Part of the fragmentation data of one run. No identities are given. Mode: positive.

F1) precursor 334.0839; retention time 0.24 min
mass/charge|RA (%)
154.133|5
166.962|7
172.952|6
180.977|8
196.952|5
202.971|6
205.068|10
214.962|17
215.051|7
220.105|6
221.032|9
229.005|8
240.986|7
244.980|8
245.982|9
246.978|7
256.973|6
258.998|10
259.938|5
260.934|6
261.025|22
272.080|5
287.933|7
288.934|5
289.021|100
307.018|50
316.992|6
325.029|4

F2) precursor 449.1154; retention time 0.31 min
mass/charge|RA (%)
98.975|6
158.996|8
161.012|7
177.007|4
179.022|13
197.033|4
206.045|18
221.032|26
239.043|78
240.046|4
257.054|7
267.038|89
268.042|5
281.054|4
285.048|5
303.032|11
351.124|8
403.111|100
404.113|6

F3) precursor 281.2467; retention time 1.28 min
mass/charge|RA (%)
55.054|33
57.070|35
67.054|31
69.070|97
71.085|22
81.070|64
83.085|94
93.070|22
95.085|72
97.101|100
107.085|27
109.101|43
111.117|42
119.085|28
120.081|32
121.101|28
123.116|24
133.101|36
135.116|24
147.116|34
149.132|23
161.132|27
165.127|19
175.148|27
182.081|21
245.226|68
258.091|24
263.236|52

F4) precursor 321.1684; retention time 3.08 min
mass/charge|RA (%)
55.018|9
69.033|8
105.070|11
119.085|7
121.064|11
123.080|15
143.085|15
145.101|19
157.101|19
159.080|10
159.116|9
161.096|21
162.103|6
163.111|7
171.080|7
171.116|66
173.096|14
175.111|8
185.132|36
189.127|6
195.116|23
203.142|10
213.127|95
214.130|9
231.137|100
232.141|10
303.158|11
321.166|54

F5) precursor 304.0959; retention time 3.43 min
mass/charge|RA (%)
69.033|4
113.059|93
145.101|5
229.049|9
231.065|7
240.053|12
258.064|100
259.067|7
261.075|12
276.074|27
281.080|15

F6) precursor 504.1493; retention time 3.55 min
mass/charge|RA (%)
125.059|4
139.075|7
167.070|6
184.096|100
185.100|5
231.065|12
257.044|5
295.164|4
303.049|35

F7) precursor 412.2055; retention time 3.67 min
mass/charge|RA (%)
206.153|27
251.175|100
252.178|10
279.169|12
412.206|18

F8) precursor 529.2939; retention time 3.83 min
mass/charge|RA (%)
151.072|9
153.088|14
163.072|19
165.088|71
177.088|85
179.104|5
183.098|16
195.098|80
207.098|100
208.102|7
209.114|10
223.129|24
225.109|16
227.124|5
235.144|4
237.109|11
239.124|21
241.140|8
253.140|16
269.135|10
271.150|7
283.151|54
284.154|5
301.161|12
315.177|7
357.163|8
401.189|5
433.215|15

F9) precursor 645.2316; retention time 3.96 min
mass/charge|RA (%)
336.003|18
345.015|8
374.055|5
392.065|100
393.068|10
448.128|88
449.131|10

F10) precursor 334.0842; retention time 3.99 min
mass/charge|RA (%)
158.973|10
161.095|7
176.984|5
252.030|7
270.041|70
271.044|6
288.052|67
289.055|5
293.057|100
294.060|10
311.068|18
317.137|5
334.084|19

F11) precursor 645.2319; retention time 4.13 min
mass/charge|RA (%)
336.003|18
345.015|7
374.055|4
392.065|100
393.068|10
422.088|5
448.128|78
449.130|11

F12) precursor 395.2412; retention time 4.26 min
mass/charge|RA (%)
81.070|46
85.028|45
95.049|47
95.085|47
107.085|49
109.101|100
119.085|59
121.101|69
123.044|81
133.101|46
139.039|77
145.101|81
147.116|50
153.054|61
159.116|40
187.148|74
189.163|40
197.080|45
198.112|69
205.158|34
241.122|33
309.184|37
327.194|62
341.210|34
359.183|37
359.221|84
377.231|78
395.245|64

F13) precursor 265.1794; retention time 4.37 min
mass/charge|RA (%)
69.070|67
81.070|57
93.070|52
95.085|43
99.080|28
107.085|40
109.101|76
119.085|31
121.101|31
139.039|27
139.075|93
145.101|31
155.070|23
159.116|32
168.078|23
187.112|25
187.148|60
201.163|25
203.106|25
205.122|59
219.137|24
219.173|27
220.169|42
223.131|38
229.122|32
229.158|28
247.132|52
247.169|100

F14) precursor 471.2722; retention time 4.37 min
mass/charge|RA (%)
69.070|29
71.049|24
81.070|33
83.085|30
93.070|26
95.085|39
97.065|27
99.080|43
107.085|38
109.065|25
109.101|64
111.080|40
121.101|32
123.116|30
145.101|24
173.095|33
189.091|28
237.128|24
279.137|24
281.153|24
297.148|23
341.173|24
359.185|29
377.195|38
427.189|23
435.259|32
453.263|45
471.272|100

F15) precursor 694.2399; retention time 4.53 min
mass/charge|RA (%)
235.041|12
253.051|6
267.031|71
310.064|6
329.082|15
334.012|5
356.069|42
357.076|20
374.080|36
375.087|94
376.091|7
392.095|4
393.098|100
394.101|6
416.114|14
496.116|5
512.111|12
514.127|41
515.131|9
536.185|5
554.194|13
555.199|6
676.230|14
694.240|78

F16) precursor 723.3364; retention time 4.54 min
mass/charge|RA (%)
203.104|5
237.079|42
247.166|15
248.170|9
255.090|24
260.095|5
263.131|5
343.150|18
344.154|5
359.115|45
360.119|4
377.126|100
378.129|10
385.159|5
395.136|4
400.142|17
401.230|26
402.233|36
403.172|8
403.209|16
421.188|11
443.245|12
583.292|38
584.296|7
723.339|91

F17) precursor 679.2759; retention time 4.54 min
mass/charge|RA (%)
237.079|25
255.090|14
359.115|39
377.126|100
378.129|10
395.136|5
400.142|12
679.275|55

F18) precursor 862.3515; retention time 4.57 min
mass/charge|RA (%)
336.003|13
345.015|5
374.055|4
392.065|90
393.068|9
448.127|100
449.130|12

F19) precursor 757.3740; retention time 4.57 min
mass/charge|RA (%)
203.104|6
343.150|21
401.194|4
437.214|100
438.217|17

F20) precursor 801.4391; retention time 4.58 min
mass/charge|RA (%)
247.166|33
387.213|100
388.216|14
434.206|20
434.707|9
437.214|49
438.218|9

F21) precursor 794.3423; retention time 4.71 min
mass/charge|RA (%)
228.059|15
230.075|34
258.070|46
307.013|27
335.007|15
336.003|13
363.075|7
370.122|27
372.136|7
382.122|7
391.070|50
392.067|94
393.069|10
398.114|8
400.132|11
401.231|10
415.208|14
416.127|7
419.173|6
432.096|9
439.178|7
439.231|10
448.128|59
449.130|10
457.193|6
579.226|6
597.237|100
598.241|21

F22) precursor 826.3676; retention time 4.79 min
mass/charge|RA (%)
336.003|9
376.083|7
378.098|6
392.065|63
393.068|8
406.093|82
407.096|10
448.128|51
449.131|8
539.195|11
570.213|100
571.216|22
629.262|18
630.265|5

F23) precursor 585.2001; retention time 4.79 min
mass/charge|RA (%)
55.935|11
192.023|14
210.033|13
270.041|10
288.051|12
302.059|10
310.064|33
314.059|15
328.074|18
338.059|13
346.085|11
356.069|90
357.072|11
372.124|16
374.073|10
376.092|25
378.099|13
387.147|16
388.096|94
389.099|15
390.062|19
398.103|10
406.093|62
407.097|10
413.127|22
431.138|99
432.141|17
585.200|100

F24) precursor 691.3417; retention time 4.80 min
mass/charge|RA (%)
177.052|20
203.104|18
357.166|100
358.169|9

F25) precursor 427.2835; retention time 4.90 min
mass/charge|RA (%)
67.054|18
81.070|13
85.065|58
95.085|19
107.085|14
109.101|21
113.059|37
119.085|13
123.080|17
133.101|12
143.085|19
145.101|19
157.101|15
159.116|15
187.148|17
209.132|17
227.141|29
249.163|29
267.173|100
268.177|14
285.184|20
287.161|57
297.220|18
367.187|24
391.262|28
409.272|80
410.277|14
427.280|63

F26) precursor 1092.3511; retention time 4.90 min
mass/charge|RA (%)
336.003|17
345.015|8
374.055|5
392.065|100
393.068|10
448.127|93
449.130|11

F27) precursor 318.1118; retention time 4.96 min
mass/charge|RA (%)
236.057|4
254.069|12
272.080|100
273.083|7
277.085|5
290.090|29
295.096|24

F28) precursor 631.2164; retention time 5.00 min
mass/charge|RA (%)
334.996|4
336.003|14
345.016|11
360.039|5
378.050|97
379.052|10
392.066|66
393.068|8
433.115|4
434.112|100
435.115|12
448.128|49
449.131|6

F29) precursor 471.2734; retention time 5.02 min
mass/charge|RA (%)
69.070|65
71.049|47
71.085|46
74.096|67
81.070|80
83.085|47
86.096|51
93.070|43
95.085|67
97.065|65
98.984|70
99.080|63
107.085|69
109.065|58
109.101|100
111.080|55
119.085|54
121.101|73
123.117|66
133.101|53
145.101|52
165.127|54
177.052|52
281.152|54
299.163|46
379.223|53
435.253|82
453.271|89

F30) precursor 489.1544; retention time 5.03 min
mass/charge|RA (%)
336.003|21
345.015|10
350.055|4
374.055|6
392.065|100
393.068|12
448.127|72
449.130|10

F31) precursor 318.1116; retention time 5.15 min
mass/charge|RA (%)
254.069|12
272.080|100
273.083|7
277.085|5
290.090|30
295.096|25
318.112|4

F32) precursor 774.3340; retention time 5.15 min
mass/charge|RA (%)
336.003|14
345.016|5
392.065|97
393.068|14
447.133|5
448.128|100
449.131|16
475.128|7

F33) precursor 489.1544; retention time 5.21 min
mass/charge|RA (%)
336.003|22
345.015|11
350.055|4
374.055|6
392.065|100
393.068|11
448.128|73
449.131|10

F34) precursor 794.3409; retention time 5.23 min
mass/charge|RA (%)
109.101|4
188.156|5
307.013|47
335.008|30
336.004|9
363.075|14
391.070|100
392.067|64
393.069|7
409.080|8
432.096|16
448.128|43
449.130|7
579.226|64
580.229|15
597.237|8

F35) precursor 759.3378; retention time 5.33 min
mass/charge|RA (%)
259.100|17
277.110|40
295.121|12
300.126|5
353.142|6
381.136|4
399.146|31
400.150|4
417.157|100
418.161|13
435.168|6
440.173|18
759.338|46

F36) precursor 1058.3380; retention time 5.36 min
mass/charge|RA (%)
229.067|6
275.072|10
336.003|15
345.016|6
374.055|5
390.064|9
392.065|100
393.068|8
433.132|5
448.128|64
449.131|7
526.096|15
610.207|12
612.223|8
666.142|9
698.132|20
700.158|6
707.167|4
861.229|5
862.236|5
879.241|6
1058.337|13

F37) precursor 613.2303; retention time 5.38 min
mass/charge|RA (%)
272.049|5
274.064|13
276.080|22
277.087|5
290.059|4
294.090|12
302.059|5
307.013|77
308.016|6
334.073|6
335.008|43
336.010|4
352.112|11
363.075|17
370.122|5
380.111|5
391.070|100
392.076|24
398.116|35
399.120|5
409.080|7
416.127|55
417.131|11
432.097|8
455.174|4
473.185|32
474.188|6
613.231|74

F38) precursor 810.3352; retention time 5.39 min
mass/charge|RA (%)
274.064|8
276.080|13
290.059|4
294.090|11
307.013|46
308.016|4
335.008|30
352.111|8
363.075|12
370.121|5
391.070|79
392.073|24
398.116|28
399.118|5
409.081|8
416.127|41
417.131|9
432.096|11
448.127|6
455.174|4
473.184|26
474.187|6
613.231|100
614.234|25

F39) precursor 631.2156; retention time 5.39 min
mass/charge|RA (%)
290.095|4
336.004|13
345.016|9
360.038|5
378.050|85
379.052|8
392.065|55
393.069|7
434.112|100
435.114|14
448.128|50
449.131|8
469.138|5

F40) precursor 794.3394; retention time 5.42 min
mass/charge|RA (%)
187.148|6
307.013|53
308.016|4
335.008|33
336.007|4
363.075|15
385.198|5
391.070|100
392.071|33
409.081|10
432.097|12
448.128|14
457.190|6
561.215|8
579.226|18
580.229|5
597.237|71
598.240|16

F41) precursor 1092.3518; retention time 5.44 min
mass/charge|RA (%)
336.003|17
345.015|7
374.055|5
392.065|92
393.068|9
448.127|100
449.130|12

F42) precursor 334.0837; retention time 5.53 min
mass/charge|RA (%)
158.973|10
175.148|5
176.984|5
252.030|8
270.042|65
271.044|5
288.052|71
289.055|5
292.988|5
293.057|100
293.993|9
294.060|9
311.068|23
334.084|35

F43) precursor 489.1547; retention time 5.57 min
mass/charge|RA (%)
336.003|22
345.015|10
350.054|4
374.055|5
392.065|100
393.068|12
448.127|70
449.130|10

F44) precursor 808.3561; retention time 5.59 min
mass/charge|RA (%)
242.074|4
336.003|13
345.015|5
358.109|6
392.065|100
393.068|12
406.093|14
439.179|8
448.128|89
449.130|14
611.251|29
612.255|8

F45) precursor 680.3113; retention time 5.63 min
mass/charge|RA (%)
147.117|7
187.148|5
189.127|7
270.041|9
288.052|11
336.076|10
364.071|13
391.053|6
392.064|6
406.082|6
412.156|33
419.175|28
420.179|11
421.140|14
438.144|22
440.188|12
442.202|9
447.117|8
448.127|10
453.181|5
465.131|100
466.134|12
483.206|8
485.222|6
609.260|68
610.263|18
637.292|20
680.307|29

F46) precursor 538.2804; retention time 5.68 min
mass/charge|RA (%)
107.049|4
135.080|39
153.091|9
161.096|11
173.096|6
181.086|6
191.106|94
192.110|5
198.112|100
199.116|4
538.280|8

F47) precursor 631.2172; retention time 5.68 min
mass/charge|RA (%)
279.089|6
336.003|15
345.015|9
360.039|4
373.131|4
378.050|78
379.054|7
392.066|65
393.069|6
400.122|4
401.125|4
408.097|7
409.098|5
431.146|7
432.151|12
433.153|16
434.112|100
435.114|10
448.128|51
449.130|8

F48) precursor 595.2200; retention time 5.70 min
mass/charge|RA (%)
147.117|6
187.148|4
194.117|4
270.042|4
272.080|24
290.091|7
295.096|4
307.013|71
308.015|4
334.074|4
335.008|38
359.116|4
362.068|5
363.075|18
364.082|4
390.121|5
391.070|83
392.076|20
398.118|8
408.133|5
409.081|6
424.216|4
432.096|16
442.225|10
451.116|4
455.174|4
566.218|5
595.221|100

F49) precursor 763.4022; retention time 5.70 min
mass/charge|RA (%)
212.971|40
226.950|11
230.982|50
253.998|15
270.042|13
286.060|65
287.043|27
288.052|13
310.059|23
311.068|68
312.076|84
324.077|15
325.058|15
336.003|15
341.078|21
392.065|100
393.068|13
399.213|10
400.217|16
401.221|18
402.225|12
448.128|77
449.130|14
487.237|8
505.247|18
506.254|19
566.300|67
567.303|12

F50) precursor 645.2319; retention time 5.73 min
mass/charge|RA (%)
336.003|13
345.016|5
392.065|89
393.068|9
448.128|100
449.131|12

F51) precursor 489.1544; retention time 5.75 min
mass/charge|RA (%)
74.096|24
336.003|22
345.015|10
350.054|4
374.055|6
392.065|100
393.068|13
448.127|71
449.131|11

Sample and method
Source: Alternaria
Instrument: Q Exactive
Time: 3 weeks
Extract: ethyl acetate
Material: fungal culture extract
Method: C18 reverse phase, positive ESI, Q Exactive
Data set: Chemical and Genetic Fungal Diversity
MassIVE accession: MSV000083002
